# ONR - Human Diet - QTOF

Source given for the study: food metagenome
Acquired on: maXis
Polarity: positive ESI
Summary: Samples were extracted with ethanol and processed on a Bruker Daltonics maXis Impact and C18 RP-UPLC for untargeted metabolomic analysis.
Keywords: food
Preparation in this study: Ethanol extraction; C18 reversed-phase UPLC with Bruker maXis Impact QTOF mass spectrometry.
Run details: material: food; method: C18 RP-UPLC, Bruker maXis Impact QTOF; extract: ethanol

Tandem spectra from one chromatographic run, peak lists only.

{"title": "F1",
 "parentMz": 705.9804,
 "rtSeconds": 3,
 "peaks": [[602.027,14],[622.026,8],[644.011,100],[645.009,10],[705.988,39]]}

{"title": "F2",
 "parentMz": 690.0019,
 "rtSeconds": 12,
 "peaks": [[112.897,7],[164.930,7],[177.016,8],[192.995,10],[203.053,8],[207.016,6],[232.898,5],[267.045,15],[280.092,15],[283.020,5],[340.974,8],[346.026,7],[365.105,94],[366.111,12],[381.079,100],[382.083,15],[383.081,12],[392.992,10]]}

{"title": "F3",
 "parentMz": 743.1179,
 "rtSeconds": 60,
 "peaks": [[105.071,20],[122.096,18],[540.001,3],[622.030,100],[623.033,17],[624.034,5]]}

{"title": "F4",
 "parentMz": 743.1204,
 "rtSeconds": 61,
 "peaks": [[105.070,18],[106.073,5],[122.094,21],[622.028,100],[623.035,7]]}

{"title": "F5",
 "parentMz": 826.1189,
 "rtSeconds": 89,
 "peaks": [[188.071,37],[189.075,5],[203.052,8],[205.097,16],[622.031,100],[623.035,16],[644.010,6]]}

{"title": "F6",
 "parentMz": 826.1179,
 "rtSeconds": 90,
 "peaks": [[188.070,33],[189.075,4],[203.052,6],[205.097,16],[622.029,100],[623.032,11],[644.015,6]]}

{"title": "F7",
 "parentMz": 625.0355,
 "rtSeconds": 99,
 "peaks": [[477.991,4],[540.006,11],[558.016,3],[622.029,100],[623.032,17]]}

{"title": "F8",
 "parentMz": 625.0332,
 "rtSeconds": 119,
 "peaks": [[477.989,4],[540.006,12],[558.017,3],[622.029,100],[623.031,18]]}

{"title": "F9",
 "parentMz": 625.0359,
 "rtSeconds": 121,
 "peaks": [[477.990,4],[540.006,11],[558.017,3],[622.029,100],[623.032,17]]}

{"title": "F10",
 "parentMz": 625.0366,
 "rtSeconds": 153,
 "peaks": [[477.990,4],[540.006,11],[558.017,3],[622.029,100],[623.032,18]]}

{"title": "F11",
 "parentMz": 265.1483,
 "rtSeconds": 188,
 "peaks": [[117.034,23],[145.028,87],[146.032,7],[149.060,17],[177.055,100],[178.057,9]]}

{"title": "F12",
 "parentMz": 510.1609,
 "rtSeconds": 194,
 "peaks": [[97.029,100],[98.031,7],[106.029,13],[107.033,4],[124.038,19],[127.042,4],[147.043,5],[196.059,4],[209.153,3],[220.060,33],[238.075,5],[254.064,7],[256.084,6],[263.069,4],[446.158,8],[507.169,27],[508.178,12]]}
